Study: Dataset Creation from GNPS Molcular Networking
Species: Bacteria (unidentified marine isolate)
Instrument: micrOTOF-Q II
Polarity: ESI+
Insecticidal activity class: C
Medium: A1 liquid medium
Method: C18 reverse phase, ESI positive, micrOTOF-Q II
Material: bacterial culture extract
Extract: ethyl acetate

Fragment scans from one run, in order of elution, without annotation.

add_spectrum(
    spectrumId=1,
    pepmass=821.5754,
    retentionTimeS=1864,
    mz=[821.566,813.552,133.091,814.055,117.087,313.305,309.187,813.060,342.276,358.344,397.255,739.532,295.699,274.179],
    intensity=[100,56,34,23,20,19,14,14,12,10,9,9,9,8]
)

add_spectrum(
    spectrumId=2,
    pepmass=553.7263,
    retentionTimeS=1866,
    mz=[551.620,550.617,371.235,315.289,397.246,313.308,313.180,327.213,537.414,551.381,309.192,357.329,268.299,316.291],
    intensity=[100,98,46,43,32,29,28,26,25,24,23,23,21,21]
)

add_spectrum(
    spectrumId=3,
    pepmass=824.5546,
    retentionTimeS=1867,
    mz=[309.276,824.548,292.725,811.564,314.737,293.215,421.217,299.722,377.211,319.211,780.453,315.233,159.076,101.058],
    intensity=[100,40,23,21,19,16,14,13,13,12,12,11,10,10]
)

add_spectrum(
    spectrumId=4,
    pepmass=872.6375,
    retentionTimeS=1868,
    mz=[310.263,453.308,309.286,386.787,829.467,133.097,311.278,339.224,324.304,600.371,370.147,373.280,474.236,817.530],
    intensity=[100,80,77,76,67,62,61,58,53,52,51,51,51,51]
)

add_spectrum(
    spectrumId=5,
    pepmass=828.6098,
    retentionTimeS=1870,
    mz=[309.282,828.606,310.282,439.131,812.567,811.582,133.085,813.587,117.088,311.292,410.325,353.303,409.345,337.268],
    intensity=[100,63,44,34,17,14,10,8,6,6,5,5,5,4]
)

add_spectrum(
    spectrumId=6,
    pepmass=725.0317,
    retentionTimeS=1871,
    mz=[537.481,722.520,723.514,291.214,538.487,117.089,407.306,347.253,349.270,289.236,705.478,408.302,465.342,551.501],
    intensity=[100,50,45,41,31,22,18,13,12,12,11,11,11,10]
)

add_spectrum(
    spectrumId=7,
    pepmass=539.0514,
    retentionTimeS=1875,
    mz=[536.592,537.365,327.196,283.258,292.053,524.411,397.375,328.224,523.396,397.237,312.333,357.354,459.279,521.444],
    intensity=[100,58,41,24,19,16,15,15,14,13,12,10,10,10]
)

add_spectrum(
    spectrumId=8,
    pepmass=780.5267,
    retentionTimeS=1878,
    mz=[309.278,780.521,767.550,341.343,772.001,292.721,314.738,298.671,300.231,276.150,310.268,334.218,313.306,551.295],
    intensity=[100,91,32,21,17,16,15,13,13,13,12,12,11,9]
)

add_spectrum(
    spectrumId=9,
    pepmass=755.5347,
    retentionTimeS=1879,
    mz=[755.529,747.522,313.308,747.019,309.194,357.328,265.164,748.017,133.084,295.690,397.247,341.778,101.054,385.797],
    intensity=[100,34,27,27,17,15,15,14,13,12,11,10,10,10]
)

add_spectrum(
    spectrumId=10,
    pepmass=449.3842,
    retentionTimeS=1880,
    mz=[399.329,283.261,435.344,417.328,447.350,393.352,95.083,389.353,303.196,429.309,105.056,404.312,327.280,107.092],
    intensity=[100,94,70,61,51,41,28,25,25,24,23,23,23,20]
)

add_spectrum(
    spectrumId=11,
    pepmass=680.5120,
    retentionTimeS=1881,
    mz=[407.298,117.089,291.220,678.479,349.262,663.459,678.691,350.266,115.077,465.335,300.236,664.441,667.544,299.728],
    intensity=[100,86,70,67,43,39,35,29,27,26,24,22,21,21]
)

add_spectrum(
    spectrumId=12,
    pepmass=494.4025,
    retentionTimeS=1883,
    mz=[283.263,284.264,285.269],
    intensity=[100,17,2]
)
